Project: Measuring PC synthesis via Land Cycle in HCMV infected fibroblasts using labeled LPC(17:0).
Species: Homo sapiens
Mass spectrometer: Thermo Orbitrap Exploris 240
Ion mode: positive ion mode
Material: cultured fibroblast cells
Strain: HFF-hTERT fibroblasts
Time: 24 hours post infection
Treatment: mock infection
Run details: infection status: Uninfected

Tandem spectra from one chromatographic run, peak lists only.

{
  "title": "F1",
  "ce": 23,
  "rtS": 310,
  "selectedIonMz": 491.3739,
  "ms2": [[151.920, 79], [278.988, 70], [289.177, 70], [290.300, 65], [433.714, 71], [491.371, 100]]
}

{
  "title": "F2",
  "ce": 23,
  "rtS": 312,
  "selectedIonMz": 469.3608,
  "ms2": [[130.942, 50], [200.061, 60], [228.143, 56], [228.964, 100], [233.244, 51], [360.308, 56]]
}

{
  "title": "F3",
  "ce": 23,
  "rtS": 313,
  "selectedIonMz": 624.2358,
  "ms2": [[72.922, 12], [89.060, 15], [109.860, 14], [178.868, 13], [182.922, 13], [184.073, 38], [191.029, 15], [202.077, 100], [268.160, 15]]
}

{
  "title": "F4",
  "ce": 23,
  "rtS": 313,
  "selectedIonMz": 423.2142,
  "ms2": [[133.086, 3], [134.085, 2], [288.783, 2], [423.214, 100]]
}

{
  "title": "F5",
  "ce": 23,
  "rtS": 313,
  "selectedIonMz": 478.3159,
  "ms2": [[82.094, 96], [235.161, 100], [269.750, 91], [421.158, 95]]
}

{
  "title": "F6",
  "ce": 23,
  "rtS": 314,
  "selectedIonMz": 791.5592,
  "ms2": [[177.112, 100], [185.159, 16], [199.126, 19], [221.138, 65], [265.164, 20], [309.190, 14], [341.342, 20], [609.127, 15], [754.613, 21], [791.562, 18]]
}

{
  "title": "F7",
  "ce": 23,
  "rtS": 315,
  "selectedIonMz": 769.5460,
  "ms2": [[175.097, 19], [177.112, 100], [199.125, 34], [202.089, 21], [221.138, 58], [243.152, 12], [259.943, 9], [265.164, 12], [309.191, 17], [316.770, 12], [341.341, 26], [385.368, 19], [539.242, 12], [586.435, 10], [769.545, 27]]
}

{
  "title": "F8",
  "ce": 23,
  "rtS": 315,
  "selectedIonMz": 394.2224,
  "ms2": [[54.897, 96], [69.003, 97], [151.984, 84], [253.754, 100], [260.862, 87]]
}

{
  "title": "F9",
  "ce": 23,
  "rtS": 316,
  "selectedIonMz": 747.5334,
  "ms2": [[155.099, 14], [161.117, 16], [175.097, 17], [177.112, 100], [199.125, 46], [219.123, 10], [221.139, 91], [228.969, 13], [229.771, 8], [243.152, 21], [265.164, 28], [309.191, 17], [341.341, 26], [353.218, 10], [355.795, 10], [385.369, 26], [441.271, 8], [610.381, 9], [739.019, 13], [747.532, 32]]
}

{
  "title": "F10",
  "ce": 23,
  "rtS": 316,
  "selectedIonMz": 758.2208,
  "ms2": [[88.978, 5], [149.045, 18], [167.056, 7], [202.066, 10], [221.084, 21], [225.043, 11], [228.973, 6], [239.095, 15], [281.051, 45], [295.104, 6], [299.062, 100], [341.018, 16], [355.070, 49], [359.029, 41], [380.655, 4], [415.036, 44], [429.089, 70], [457.136, 4], [503.108, 63], [758.226, 7]]
}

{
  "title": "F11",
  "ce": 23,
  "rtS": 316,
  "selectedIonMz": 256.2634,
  "ms2": [[256.263, 100]]
}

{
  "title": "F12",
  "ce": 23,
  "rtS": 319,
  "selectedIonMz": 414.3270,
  "ms2": [[129.139, 1], [228.969, 2], [246.048, 1], [283.091, 1], [291.172, 1], [294.066, 2], [301.142, 1], [360.361, 1], [402.888, 2], [414.327, 100]]
}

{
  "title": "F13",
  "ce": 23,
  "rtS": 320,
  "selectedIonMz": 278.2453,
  "ms2": [[218.135, 7], [225.133, 7], [228.970, 7], [278.245, 100]]
}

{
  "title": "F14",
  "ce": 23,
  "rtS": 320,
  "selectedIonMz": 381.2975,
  "ms2": [[185.904, 2], [318.765, 2], [350.310, 2], [381.298, 100]]
}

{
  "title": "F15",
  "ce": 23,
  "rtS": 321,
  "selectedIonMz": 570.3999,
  "ms2": [[64.910, 26], [72.988, 28], [151.102, 26], [209.790, 24], [228.963, 33], [260.843, 24], [293.102, 79], [311.113, 100], [358.344, 27], [371.227, 56], [557.986, 26]]
}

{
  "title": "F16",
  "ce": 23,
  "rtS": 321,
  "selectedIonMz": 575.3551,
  "ms2": [[456.424, 1], [463.229, 2], [575.354, 100]]
}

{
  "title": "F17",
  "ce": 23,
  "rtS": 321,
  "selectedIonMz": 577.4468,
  "ms2": [[184.074, 64], [202.089, 57], [209.127, 35], [221.085, 36], [228.962, 54], [239.094, 73], [297.338, 36], [311.812, 40], [355.070, 100], [372.806, 32], [532.961, 35]]
}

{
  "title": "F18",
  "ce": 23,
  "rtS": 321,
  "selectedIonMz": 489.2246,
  "ms2": [[88.011, 2], [156.065, 2], [202.089, 4], [219.925, 2], [234.961, 2], [245.941, 2], [346.293, 2], [351.106, 2], [377.187, 3], [400.986, 3], [446.273, 5], [467.573, 2], [489.225, 100]]
}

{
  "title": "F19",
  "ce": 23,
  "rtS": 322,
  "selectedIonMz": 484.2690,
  "ms2": [[59.974, 7], [62.952, 8], [156.869, 8], [202.089, 16], [277.223, 8], [428.288, 14], [484.274, 100]]
}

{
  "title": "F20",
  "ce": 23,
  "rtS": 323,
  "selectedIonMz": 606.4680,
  "ms2": [[133.086, 100], [135.018, 6], [146.094, 6], [155.099, 11], [171.935, 5], [177.112, 59], [184.073, 18], [199.125, 26], [212.248, 5], [220.930, 5], [221.138, 36], [243.150, 6], [265.165, 8], [303.235, 6], [309.189, 6], [341.341, 8], [385.368, 6], [390.336, 6], [397.275, 5], [595.776, 5]]
}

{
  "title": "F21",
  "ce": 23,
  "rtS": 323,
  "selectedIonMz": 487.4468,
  "ms2": [[88.978, 71], [168.002, 62], [321.220, 65], [445.268, 91], [469.181, 100]]
}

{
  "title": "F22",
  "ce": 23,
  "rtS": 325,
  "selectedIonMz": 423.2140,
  "ms2": [[82.965, 2], [93.995, 2], [100.892, 2], [121.141, 2], [130.871, 2], [213.909, 2], [221.274, 2], [423.214, 100]]
}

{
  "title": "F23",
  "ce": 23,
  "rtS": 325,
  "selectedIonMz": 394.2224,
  "ms2": [[88.978, 54], [200.819, 47], [202.066, 100], [243.271, 50], [283.042, 53], [307.183, 53], [369.389, 53]]
}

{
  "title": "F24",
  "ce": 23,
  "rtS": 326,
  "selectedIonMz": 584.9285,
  "ms2": [[124.081, 5], [125.096, 3], [131.070, 5], [133.086, 100], [146.094, 6], [155.099, 18], [177.112, 60], [199.126, 21], [221.139, 34], [228.962, 10], [265.165, 10], [282.705, 4], [309.191, 8], [341.341, 5], [371.228, 9], [397.245, 5], [401.719, 4], [490.979, 4]]
}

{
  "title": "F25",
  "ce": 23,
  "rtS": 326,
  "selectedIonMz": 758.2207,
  "ms2": [[88.978, 5], [105.096, 4], [149.045, 12], [167.055, 6], [202.089, 8], [221.085, 18], [225.042, 6], [239.095, 19], [273.762, 5], [281.051, 39], [283.028, 5], [299.062, 100], [299.082, 7], [341.018, 18], [355.070, 43], [359.028, 37], [392.847, 5], [415.037, 36], [429.089, 64], [475.002, 5], [503.108, 52], [538.296, 5]]
}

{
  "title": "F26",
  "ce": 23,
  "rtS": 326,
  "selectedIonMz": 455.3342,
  "ms2": [[54.961, 1], [60.076, 1], [94.098, 1], [218.158, 1], [455.334, 100]]
}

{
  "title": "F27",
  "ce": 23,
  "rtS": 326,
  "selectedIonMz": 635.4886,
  "ms2": [[78.005, 33], [89.060, 83], [117.091, 50], [133.086, 100], [137.137, 32], [173.154, 57], [176.143, 42], [177.112, 41], [184.074, 97], [190.086, 72], [228.965, 39], [294.133, 36], [294.186, 45], [295.139, 84]]
}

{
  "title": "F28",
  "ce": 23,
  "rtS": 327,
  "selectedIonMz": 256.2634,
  "ms2": [[256.263, 100]]
}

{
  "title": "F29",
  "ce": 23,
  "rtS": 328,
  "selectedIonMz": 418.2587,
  "ms2": [[87.094, 34], [156.893, 38], [214.907, 46], [228.969, 44], [273.219, 36], [274.224, 100], [356.199, 42], [365.223, 39], [406.945, 42]]
}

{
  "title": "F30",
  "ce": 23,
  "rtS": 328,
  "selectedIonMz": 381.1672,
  "ms2": [[87.090, 2], [153.172, 2], [155.032, 2], [321.219, 2], [381.167, 100]]
}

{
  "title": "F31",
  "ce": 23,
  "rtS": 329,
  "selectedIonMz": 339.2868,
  "ms2": [[339.155, 1], [339.287, 100]]
}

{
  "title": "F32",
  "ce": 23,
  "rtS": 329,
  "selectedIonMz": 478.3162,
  "ms2": [[53.039, 52], [203.082, 89], [225.121, 57], [228.965, 100], [325.087, 50], [336.028, 64]]
}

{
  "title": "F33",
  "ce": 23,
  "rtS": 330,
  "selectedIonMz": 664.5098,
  "ms2": [[173.154, 20], [175.134, 5], [184.073, 100], [231.196, 6], [233.175, 5], [240.075, 5], [243.875, 4], [272.794, 5], [389.140, 5], [500.872, 5], [523.435, 6], [608.396, 9], [664.516, 6]]
}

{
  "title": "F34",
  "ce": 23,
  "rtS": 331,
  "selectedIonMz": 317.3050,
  "ms2": [[155.071, 80], [217.957, 61], [228.965, 100], [282.255, 56], [285.297, 65], [299.273, 67]]
}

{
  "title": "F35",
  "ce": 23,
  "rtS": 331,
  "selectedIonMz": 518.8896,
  "ms2": [[133.086, 100], [155.100, 27], [175.096, 12], [177.112, 56], [221.139, 26], [369.105, 10], [390.151, 10], [454.420, 9], [503.306, 12]]
}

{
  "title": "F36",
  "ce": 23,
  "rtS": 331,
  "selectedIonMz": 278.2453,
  "ms2": [[73.957, 12], [118.022, 13], [237.763, 12], [278.245, 100]]
}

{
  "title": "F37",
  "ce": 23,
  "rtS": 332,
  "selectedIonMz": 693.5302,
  "ms2": [[173.154, 74], [175.133, 20], [184.073, 100], [188.922, 9], [202.089, 18], [231.196, 13], [233.176, 13], [348.400, 9], [397.664, 9], [405.322, 10], [642.645, 9]]
}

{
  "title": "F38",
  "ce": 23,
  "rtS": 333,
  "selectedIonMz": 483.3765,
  "ms2": [[142.064, 12], [154.020, 14], [183.951, 13], [202.066, 29], [369.914, 12], [371.223, 16], [377.681, 12], [415.193, 17], [427.250, 19], [427.284, 100]]
}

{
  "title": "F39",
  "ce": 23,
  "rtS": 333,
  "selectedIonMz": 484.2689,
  "ms2": [[60.925, 7], [88.978, 8], [127.917, 8], [132.840, 7], [162.127, 8], [170.945, 8], [202.066, 19], [287.123, 9], [428.287, 19], [484.274, 100]]
}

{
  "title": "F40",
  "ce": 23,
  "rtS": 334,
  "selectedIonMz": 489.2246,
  "ms2": [[80.948, 6], [88.978, 3], [202.089, 3], [223.143, 2], [228.968, 2], [349.246, 2], [377.188, 5], [400.985, 2], [421.142, 2], [431.172, 2], [433.251, 5], [489.225, 100]]
}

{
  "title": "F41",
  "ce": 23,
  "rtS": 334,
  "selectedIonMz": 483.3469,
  "ms2": [[85.032, 12], [155.173, 15], [178.116, 14], [220.775, 15], [241.934, 14], [427.285, 57], [483.341, 100]]
}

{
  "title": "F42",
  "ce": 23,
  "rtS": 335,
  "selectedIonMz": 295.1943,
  "ms2": [[225.043, 3], [225.268, 2], [251.740, 2], [295.194, 100]]
}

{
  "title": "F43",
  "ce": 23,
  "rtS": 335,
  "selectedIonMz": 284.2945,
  "ms2": [[284.294, 100]]
}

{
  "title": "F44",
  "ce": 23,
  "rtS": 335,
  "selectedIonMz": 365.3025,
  "ms2": [[365.303, 100]]
}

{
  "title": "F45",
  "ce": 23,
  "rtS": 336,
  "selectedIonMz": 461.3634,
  "ms2": [[228.964, 100], [412.276, 68], [452.091, 73]]
}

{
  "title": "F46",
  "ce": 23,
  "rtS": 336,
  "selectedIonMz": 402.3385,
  "ms2": [[74.999, 64], [105.140, 53], [208.026, 57], [228.963, 80], [315.224, 67], [384.333, 100]]
}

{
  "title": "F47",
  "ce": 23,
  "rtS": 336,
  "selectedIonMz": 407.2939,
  "ms2": [[407.165, 2], [407.294, 100]]
}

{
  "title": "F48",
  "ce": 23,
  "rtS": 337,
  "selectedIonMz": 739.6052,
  "ms2": [[79.869, 61], [80.107, 60], [184.074, 100], [304.775, 74], [341.701, 56], [437.127, 64], [658.062, 65], [665.558, 79], [679.581, 71]]
}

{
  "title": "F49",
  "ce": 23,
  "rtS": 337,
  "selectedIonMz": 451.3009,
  "ms2": [[332.901, 1], [407.296, 1], [451.301, 100]]
}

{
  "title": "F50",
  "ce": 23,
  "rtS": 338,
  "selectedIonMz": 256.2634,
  "ms2": [[256.263, 100]]
}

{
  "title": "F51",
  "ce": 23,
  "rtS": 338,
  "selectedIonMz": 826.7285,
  "ms2": [[102.128, 100], [184.074, 3], [429.275, 3], [769.571, 2]]
}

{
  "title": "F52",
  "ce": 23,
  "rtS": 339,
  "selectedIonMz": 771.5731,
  "ms2": [[150.983, 30], [184.074, 100], [202.089, 56], [215.261, 32], [222.202, 33], [228.962, 49], [231.758, 32], [269.894, 33], [280.752, 31], [334.406, 32], [377.068, 31], [429.276, 46], [530.594, 39], [638.979, 34], [644.821, 33], [667.299, 40], [701.088, 38], [703.372, 35]]
}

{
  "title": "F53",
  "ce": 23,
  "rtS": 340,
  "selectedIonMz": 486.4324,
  "ms2": [[68.101, 70], [94.936, 69], [113.961, 76], [240.180, 77], [247.120, 84], [289.080, 73], [405.466, 100], [429.274, 90], [468.181, 86]]
}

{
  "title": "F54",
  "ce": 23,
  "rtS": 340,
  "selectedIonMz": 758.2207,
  "ms2": [[149.045, 9], [167.055, 11], [184.073, 22], [202.089, 7], [221.085, 15], [225.043, 11], [239.095, 17], [281.051, 29], [295.104, 6], [299.062, 100], [341.018, 10], [355.070, 39], [359.029, 35], [415.037, 47], [429.089, 58], [503.107, 53], [550.282, 4], [758.219, 6]]
}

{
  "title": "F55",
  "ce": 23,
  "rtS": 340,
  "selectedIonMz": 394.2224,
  "ms2": [[62.940, 97], [170.911, 96], [221.768, 100]]
}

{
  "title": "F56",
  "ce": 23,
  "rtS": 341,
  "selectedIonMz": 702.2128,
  "ms2": [[113.097, 14], [171.953, 13], [184.073, 100], [214.881, 12], [228.971, 22], [258.914, 15], [286.827, 15], [288.004, 14], [355.071, 22], [371.101, 17]]
}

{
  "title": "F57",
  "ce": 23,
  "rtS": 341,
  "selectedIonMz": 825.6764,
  "ms2": [[116.044, 14], [117.091, 100], [175.133, 70], [183.100, 17], [184.073, 31], [202.089, 27], [233.175, 55], [291.217, 21], [356.953, 18], [541.394, 34], [672.453, 14]]
}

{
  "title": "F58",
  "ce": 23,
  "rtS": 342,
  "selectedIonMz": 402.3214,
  "ms2": [[83.054, 100], [87.879, 83], [149.126, 72], [240.044, 74], [240.774, 74], [242.850, 80], [333.003, 81], [357.711, 79], [397.979, 78]]
}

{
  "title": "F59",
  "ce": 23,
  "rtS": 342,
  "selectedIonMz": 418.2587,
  "ms2": [[73.061, 90], [140.894, 92], [191.853, 97], [246.290, 90], [246.981, 90], [331.747, 100], [396.194, 94]]
}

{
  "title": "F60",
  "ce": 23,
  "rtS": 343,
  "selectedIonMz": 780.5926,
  "ms2": [[173.154, 48], [175.133, 19], [184.073, 100], [203.884, 12], [231.196, 24], [233.175, 22], [252.739, 10], [292.231, 10], [300.044, 10], [324.699, 10], [394.157, 13], [408.980, 10], [508.832, 12], [732.067, 13], [766.072, 14]]
}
